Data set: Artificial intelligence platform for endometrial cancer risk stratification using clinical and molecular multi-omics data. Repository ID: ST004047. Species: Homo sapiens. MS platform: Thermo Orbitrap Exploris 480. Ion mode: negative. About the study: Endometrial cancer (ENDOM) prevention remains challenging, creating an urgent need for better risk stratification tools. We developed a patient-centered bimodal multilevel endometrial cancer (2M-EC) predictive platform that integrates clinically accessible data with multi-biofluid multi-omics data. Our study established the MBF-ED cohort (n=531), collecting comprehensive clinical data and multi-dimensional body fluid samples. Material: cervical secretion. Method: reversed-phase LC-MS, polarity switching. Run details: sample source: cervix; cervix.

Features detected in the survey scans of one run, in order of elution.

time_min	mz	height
6.30	181.123	4.8e5
6.30	328.249	4.2e5
6.30	484.733	3.0e5
6.30	151.007	2.7e5
6.30	247.095	2.4e5
6.31	443.171	1.6e6
6.31	225.113	6.0e5
6.31	163.076	5.6e5
6.31	299.026	5.0e5
6.31	310.239	3.0e5
6.32	346.296	2.0e6
6.32	183.103	9.3e5
6.32	869.122	2.4e5
6.34	74.025	8.8e5
6.34	615.306	6.3e5
6.34	171.139	3.6e5
6.34	241.144	3.4e5
6.34	139.113	3.3e5
6.35	221.082	1.2e6
6.35	234.038	6.0e5
6.35	143.050	4.9e5
6.35	217.048	4.0e5
6.35	264.991	3.4e5
6.35	313.067	3.1e5
6.35	105.071	3.1e5
6.35	243.160	3.0e5
6.36	83.025	2.8e6
6.36	324.179	2.5e6
6.36	225.149	1.9e6
6.36	327.154	8.2e5
6.36	346.161	6.4e5
6.36	224.166	4.9e5
6.36	310.163	4.7e5
6.36	300.135	4.4e5
6.36	414.226	3.1e5
6.36	181.160	2.9e5
6.36	395.070	2.7e5
6.36	406.182	2.6e5
6.36	781.721	2.5e5
6.36	276.991	2.5e5
6.36	775.678	2.3e5
6.36	207.019	2.2e5
6.37	429.119	1.1e6
6.37	226.181	1.1e6
6.37	316.188	9.4e5
6.37	286.202	8.9e5
6.37	289.169	6.5e5
6.37	313.213	5.6e5
6.37	335.223	5.1e5
6.37	431.228	3.0e5
6.37	192.989	2.6e5
6.38	101.934	9.1e5
6.38	287.129	5.1e5
6.38	249.113	4.5e5
6.38	201.150	3.6e5
6.38	386.211	2.9e5
6.39	96.960	2.5e6
6.39	331.191	2.1e5
6.40	419.258	2.4e6
6.40	421.155	6.1e5
6.40	166.051	5.3e5
6.40	263.107	3.5e5
6.41	296.187	8.0e5
6.41	289.144	5.3e5
6.41	305.176	5.1e5
6.41	211.076	4.5e5
6.41	491.741	3.7e5
6.41	527.205	3.6e5
6.42	183.139	3.7e5
6.42	346.260	2.8e5
6.43	73.029	6.4e5
6.43	173.118	3.8e5
6.43	179.071	3.8e5
6.43	522.192	3.4e5
6.43	299.129	2.2e5
6.46	213.150	4.8e5
6.46	437.055	2.4e5
6.47	327.181	3.9e5
6.48	92.051	2.7e6
6.48	385.093	2.4e6
6.48	211.088	1.7e6
6.48	413.200	1.0e6
6.48	103.040	9.0e5
6.48	192.043	7.3e5
6.48	369.174	6.5e5
6.48	73.029	5.8e5
6.49	615.306	5.3e5
6.49	318.099	3.5e5
6.49	407.075	3.2e5
6.49	321.074	3.1e5
6.50	83.025	2.7e6
6.50	417.192	1.7e6
6.50	351.217	4.5e5
6.50	197.118	2.9e5
6.51	188.111	1.7e6
6.51	236.079	1.0e6
6.51	369.228	2.8e5
6.52	199.134	1.1e6
6.52	343.155	7.3e5
6.52	353.233	2.8e5
6.52	418.256	2.4e5
6.53	255.070	7.9e5
6.53	299.186	6.4e5
6.53	315.160	4.3e5
6.53	411.236	3.0e5
6.56	219.066	2.8e6
6.56	211.134	1.5e6
6.56	397.078	6.7e5
6.56	456.169	3.9e5
6.56	304.044	2.6e5
6.56	301.069	2.4e5
6.57	487.198	3.7e5
6.57	357.168	3.1e5
6.57	273.149	2.6e5
6.58	226.181	6.0e5
6.58	417.226	5.6e5
6.58	246.075	2.2e5
6.59	237.113	3.3e5
6.59	425.114	3.2e5
6.59	331.191	2.4e5
6.60	343.077	8.9e5
6.60	306.076	6.7e5
6.60	274.192	6.4e5
6.60	217.084	6.2e5
6.60	263.628	6.1e5
6.60	379.249	5.0e5
6.60	296.104	4.3e5
6.60	530.310	4.1e5
6.60	524.243	3.9e5
6.60	301.144	2.8e5
6.61	261.074	2.8e6
6.61	455.165	1.3e6
6.61	283.134	8.0e5
6.61	166.051	4.2e5
6.61	346.054	3.0e5
6.61	439.153	2.8e5
6.61	425.080	2.6e5
6.62	176.144	6.9e5
6.62	298.166	5.7e5
6.62	465.249	4.6e5
6.62	311.186	3.2e5
6.62	207.102	2.4e5
6.63	229.144	1.6e6
6.63	528.219	1.5e6
6.63	257.049	4.5e5
6.63	251.127	3.7e5
6.63	243.953	3.1e5
6.63	340.105	2.5e5
6.64	253.144	1.9e6
6.64	141.092	1.1e6
6.64	279.918	5.6e5
6.64	338.122	3.7e5
6.64	335.147	3.2e5
6.65	223.134	1.8e6
6.65	435.134	3.0e5
6.67	221.118	1.8e6
6.67	457.150	1.3e6
6.67	211.095	8.2e5
6.67	511.291	3.3e5
6.67	330.265	3.1e5
6.67	341.140	2.5e5
6.67	320.997	2.3e5
6.68	256.192	9.2e5
6.68	282.088	4.1e5
6.68	390.286	3.5e5
6.68	256.985	2.5e5
6.69	257.093	4.5e5
6.69	280.061	3.6e5
6.69	307.155	2.5e5
6.70	309.156	1.9e6
6.70	601.327	1.0e6
6.70	73.029	6.7e5
6.70	631.240	4.0e5
6.70	436.122	2.9e5
6.71	297.047	1.1e6
6.71	351.145	9.4e5
6.71	231.103	6.6e5
6.71	207.139	4.6e5
6.71	430.282	4.2e5
6.71	308.223	3.9e5
6.71	332.996	3.5e5
6.71	249.098	2.8e5
6.71	298.047	2.8e5
6.71	290.212	2.6e5
6.71	241.144	2.4e5
6.71	537.016	2.3e5
6.72	408.312	2.3e6
6.72	273.044	2.1e6
6.72	398.283	1.2e6
6.72	103.040	9.5e5
6.72	78.959	7.2e5
6.72	315.181	7.2e5
6.72	236.078	7.1e5
6.72	428.276	6.2e5
6.72	277.181	5.4e5
6.72	291.098	4.2e5
6.72	173.118	3.9e5
6.72	176.929	3.8e5
6.72	188.017	2.6e5
6.72	194.940	2.2e5
6.73	329.233	1.0e6
6.73	291.007	5.3e5
6.73	425.302	4.4e5
6.73	172.958	3.3e5
6.73	358.946	3.1e5
6.74	305.023	1.7e6
6.74	215.165	6.6e5
6.74	248.996	2.2e5
6.75	127.001	1.7e6
6.75	198.150	9.4e5
6.75	333.207	8.8e5
6.75	292.228	5.5e5
6.75	449.162	4.5e5
6.75	279.127	2.9e5
6.75	258.171	2.9e5
6.75	73.017	2.6e5
6.75	306.207	2.4e5
6.75	390.001	2.3e5
6.75	403.000	2.3e5
6.75	254.986	2.3e5
6.75	247.000	2.2e5
6.76	464.302	1.7e6
6.76	437.240	1.4e6
6.76	387.026	1.4e6
6.76	372.275	1.3e6
6.76	74.025	1.1e6
6.76	410.222	8.2e5
6.76	373.010	7.4e5
6.76	396.227	6.6e5
6.76	388.270	4.2e5
6.76	87.009	3.5e5
6.76	438.228	2.9e5
6.76	281.002	2.6e5
6.76	546.304	2.4e5
6.76	429.015	2.3e5
6.76	318.981	2.2e5
6.78	420.250	1.1e6
6.78	331.191	7.0e5
6.78	347.012	4.3e5
6.78	567.317	2.6e5
6.78	324.218	2.5e5
6.78	285.207	2.5e5
6.79	312.254	2.1e6
6.79	185.118	1.6e6
6.79	330.265	8.9e5
6.79	101.061	8.7e5
6.79	143.991	8.7e5
6.79	390.286	7.7e5
6.79	480.309	3.9e5
6.79	455.013	3.7e5
6.79	358.994	3.2e5
6.79	379.249	3.1e5
6.79	393.261	2.2e5
6.80	241.056	2.6e6
6.80	101.934	1.2e6
6.80	211.076	7.2e5
6.80	191.108	5.5e5
6.80	299.026	4.7e5
6.80	294.244	4.2e5
6.80	253.111	3.7e5
6.80	307.155	3.6e5
6.80	242.056	2.9e5
6.80	233.103	2.9e5
6.80	623.309	2.7e5
6.80	306.026	2.5e5
6.81	297.047	4.5e5
6.81	357.171	3.2e5
6.81	226.181	2.9e5
6.81	290.212	2.4e5
6.82	311.666	3.7e5
6.82	736.497	3.6e5
6.82	177.092	3.1e5
6.82	287.186	2.8e5
6.82	427.216	2.5e5
6.83	277.144	2.2e5
6.84	323.223	4.8e5
6.84	430.282	2.7e5
6.84	274.976	2.7e5
6.85	273.149	6.0e5
6.85	229.144	4.3e5
6.85	327.181	2.5e5
6.85	242.986	2.3e5
6.85	415.000	2.2e5
6.86	280.061	2.1e6
6.86	325.202	6.3e5
6.86	213.149	5.9e5
6.86	319.191	4.5e5
6.86	320.161	3.5e5
6.86	291.160	3.4e5
6.86	321.207	2.6e5
6.88	187.134	7.8e5
6.88	374.327	7.3e5
6.89	274.192	1.4e6
6.89	126.905	3.8e5
6.89	498.343	3.7e5
6.89	570.341	2.9e5
6.90	165.092	1.7e6
6.90	379.249	3.6e5
6.90	247.095	3.3e5
6.91	445.186	3.7e5
6.91	200.129	2.7e5
6.91	365.226	2.5e5
6.92	328.249	3.8e5
6.92	141.092	3.2e5
6.93	155.027	2.1e6
6.93	245.079	3.9e5
6.94	163.076	2.4e6
6.94	277.181	1.1e6
6.94	251.165	4.7e5
6.94	353.233	4.1e5
6.94	471.242	3.9e5
6.94	473.218	3.7e5
6.94	514.284	2.2e5
6.95	243.160	2.1e6
6.95	309.170	1.5e6
6.95	422.230	7.2e5
6.95	313.094	4.3e5
6.95	390.286	3.4e5
6.95	265.141	3.2e5
6.95	225.149	3.0e5
6.96	223.020	7.5e5
6.96	415.210	6.7e5
6.96	418.184	2.9e5
6.98	154.063	1.3e6
6.98	223.170	1.0e6
6.98	399.108	5.8e5
6.98	272.093	4.7e5
6.98	223.134	4.5e5
6.98	267.160	3.3e5
6.98	355.249	2.9e5
6.98	139.040	2.7e5
6.98	293.137	2.7e5
6.99	292.189	3.3e5
6.99	201.149	2.5e5
7.00	225.111	6.6e5
7.00	473.288	5.7e5
7.00	495.296	3.7e5
7.00	224.165	2.3e5
7.00	373.045	2.3e5
7.01	213.149	8.7e5
7.01	269.085	8.1e5
7.01	213.067	5.6e5
7.01	199.170	3.9e5
7.01	255.160	3.2e5
7.01	209.155	2.5e5
7.02	370.260	7.3e5
7.02	199.134	4.3e5
7.03	397.205	1.6e6
7.03	337.238	2.4e5
7.03	352.076	2.3e5
7.04	207.139	2.6e6
7.04	255.079	6.8e5
7.04	267.114	5.9e5
7.05	149.061	2.1e6
7.05	274.083	3.1e5
7.05	443.156	2.3e5
7.06	195.139	2.6e6
7.06	489.081	2.0e6
7.06	239.129	2.0e6
7.06	200.012	1.4e6
7.06	309.171	1.1e6
7.06	119.947	5.1e5
7.06	511.233	4.9e5
7.06	202.009	3.8e5
7.06	229.181	3.3e5
7.06	324.106	2.5e5
7.06	501.205	2.2e5
7.07	155.108	2.7e5
7.07	389.270	2.2e5
7.09	451.177	2.5e5
7.10	581.240	5.0e5
7.10	289.181	3.2e5
7.11	253.121	1.8e6
7.11	74.025	1.0e6
7.11	459.202	4.6e5
7.11	335.223	4.2e5
7.11	445.296	3.1e5
7.11	393.228	2.9e5
7.11	449.174	2.3e5
7.11	186.113	2.2e5
7.12	177.092	1.8e6
7.12	349.202	1.3e6
7.12	167.108	6.5e5
7.12	263.165	6.4e5
7.12	395.244	3.9e5
7.12	211.095	3.1e5
7.12	224.093	2.8e5
7.12	228.085	2.5e5
7.13	193.160	2.8e6
7.13	225.111	1.9e6
7.13	249.186	1.9e6
7.13	619.261	1.5e6
7.13	101.934	1.3e6
7.13	379.249	3.6e5
7.14	378.153	2.6e6
7.14	375.179	2.5e6
7.14	192.115	8.3e5
7.14	353.233	7.4e5
7.14	361.163	6.7e5
7.14	351.134	4.8e5
